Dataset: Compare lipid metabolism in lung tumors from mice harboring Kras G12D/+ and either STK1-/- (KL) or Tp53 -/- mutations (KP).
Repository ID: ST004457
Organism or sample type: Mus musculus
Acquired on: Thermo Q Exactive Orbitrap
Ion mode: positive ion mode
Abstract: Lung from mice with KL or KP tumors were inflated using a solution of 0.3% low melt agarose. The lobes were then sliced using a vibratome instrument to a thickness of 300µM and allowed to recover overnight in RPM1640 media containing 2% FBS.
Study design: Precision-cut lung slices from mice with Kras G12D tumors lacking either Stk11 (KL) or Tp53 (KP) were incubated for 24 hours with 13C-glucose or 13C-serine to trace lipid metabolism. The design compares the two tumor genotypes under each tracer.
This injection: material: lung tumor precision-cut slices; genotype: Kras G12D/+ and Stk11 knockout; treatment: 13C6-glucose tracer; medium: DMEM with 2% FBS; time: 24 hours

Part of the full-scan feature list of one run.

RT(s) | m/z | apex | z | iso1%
1031 | 910.786 | 9.5e6 | 1 | 62
1031 | 832.740 | 6.0e6 | 1 | 58
1031 | 932.856 | 5.7e6 | - | -
1031 | 1004.865 | 3.6e6 | 1 | 69
1031 | 915.685 | 2.0e6 | 1 | 70
1031 | 680.655 | 1.9e6 | 1 | 40
1031 | 789.671 | 1.2e6 | 1 | 48
1032 | 523.472 | 2.4e6 | 1 | 41
1033 | 966.703 | 1.6e6 | 1 | 43
1034 | 834.747 | 1.2e6 | - | -
1035 | 806.760 | 1.7e6 | - | -
1035 | 917.792 | 1.3e6 | - | -
1036 | 824.734 | 1.1e6 | - | -
1036 | 521.457 | 1.4e6 | - | -
1037 | 956.772 | 2.1e6 | 1 | 72
1037 | 799.679 | 7.5e6 | - | -
1037 | 1427.392 | 3.2e6 | 1 | 72
1037 | 996.793 | 2.4e6 | 1 | 35
1037 | 1424.393 | 2.2e6 | 1 | 141
1037 | 938.814 | 1.2e6 | - | -
1038 | 722.666 | 1.4e6 | 1 | 39
1038 | 815.653 | 1.4e6 | - | -
1038 | 998.818 | 7.5e6 | 1 | 68
1038 | 934.862 | 7.3e6 | - | -
1038 | 930.761 | 6.4e6 | 1 | 39
1038 | 945.732 | 2.3e6 | - | -
1038 | 867.780 | 1.9e6 | - | -
1039 | 994.786 | 9.0e6 | - | -
1039 | 885.811 | 8.0e6 | - | -
1039 | 800.682 | 4.2e6 | 1 | 28
1039 | 856.740 | 3.1e6 | 1 | 72
1040 | 929.757 | 9.3e6 | - | -
1040 | 934.824 | 2.1e6 | - | -
1040 | 884.807 | 1.4e7 | - | -
1040 | 1648.449 | 1.4e6 | - | -
1040 | 563.540 | 1.4e6 | - | -
1041 | 765.671 | 1.9e6 | 1 | 64
1041 | 889.762 | 1.8e6 | 1 | 52
1041 | 946.736 | 1.5e6 | 1 | 39
1041 | 862.823 | 5.5e6 | 1 | 63
1041 | 912.839 | 3.8e6 | 1 | 59
1041 | 955.768 | 2.4e6 | - | -
1041 | 915.848 | 1.1e6 | - | -
1042 | 987.906 | 1.9e6 | - | -
1042 | 970.736 | 1.5e6 | - | -
1042 | 935.827 | 1.2e6 | - | -
1042 | 1649.448 | 1.3e6 | 1 | 76
1043 | 762.661 | 1.2e6 | - | -
1044 | 953.757 | 9.4e6 | 1 | 69
1044 | 1647.449 | 1.3e6 | - | -
1045 | 969.732 | 2.2e6 | - | -
1045 | 928.834 | 4.9e6 | 1 | 72
1045 | 724.528 | 2.6e6 | 1 | 47
1047 | 782.724 | 1.6e6 | - | -
1051 | 925.727 | 9.6e6 | 1 | 65
1051 | 862.787 | 7.9e6 | - | -
1051 | 941.700 | 2.3e6 | 1 | 65
1051 | 938.845 | 1.2e6 | 1 | 73
1051 | 857.779 | 2.0e6 | - | -
1052 | 979.773 | 1.9e6 | - | -
1052 | 800.713 | 1.7e6 | 1 | 56
1052 | 1002.841 | 1.1e6 | - | -
1052 | 936.838 | 4.4e6 | 1 | 63
1052 | 1000.833 | 3.7e6 | - | -
1052 | 977.827 | 1.6e6 | - | -
1052 | 824.771 | 1.6e6 | 1 | 66
1052 | 753.731 | 1.2e6 | 1 | 35
1053 | 863.790 | 5.0e6 | 1 | 32
1053 | 927.732 | 2.1e6 | 1 | 25
1053 | 1006.877 | 1.7e6 | - | -
1053 | 932.770 | 2.2e6 | 1 | 62
1054 | 882.755 | 6.4e6 | 1 | 60
1054 | 886.821 | 4.3e6 | 1 | 65
1054 | 913.806 | 1.7e6 | 1 | 30
1055 | 856.776 | 3.2e6 | - | -
1055 | 1001.837 | 2.6e6 | - | -
1055 | 623.504 | 1.4e6 | 1 | 41
1056 | 980.776 | 1.3e6 | - | -
1056 | 936.750 | 1.2e6 | - | -
1056 | 1202.335 | 3.2e6 | - | -
1056 | 775.716 | 3.1e6 | 1 | 47
1057 | 881.779 | 6.4e6 | - | -
1057 | 823.749 | 1.6e6 | - | -
1058 | 752.728 | 1.7e6 | - | -
1058 | 880.776 | 1.1e7 | - | -
1058 | 1203.336 | 3.7e6 | 1 | 93
1058 | 882.782 | 2.2e6 | - | -
1059 | 774.713 | 5.5e6 | - | -
1059 | 826.698 | 1.9e6 | - | -
1059 | 935.747 | 1.8e6 | - | -
1060 | 975.732 | 3.1e6 | - | -
1060 | 858.755 | 1.8e6 | - | -
1060 | 885.732 | 1.1e6 | 1 | 79
1060 | 972.788 | 2.0e6 | 1 | 28
1061 | 973.726 | 1.1e7 | 1 | 79
1061 | 899.711 | 1.1e7 | 1 | 57
1061 | 897.765 | 5.6e6 | - | -
1061 | 989.700 | 3.2e6 | 1 | 73
1062 | 849.695 | 1.3e7 | 1 | 56
1062 | 905.757 | 7.6e6 | - | -
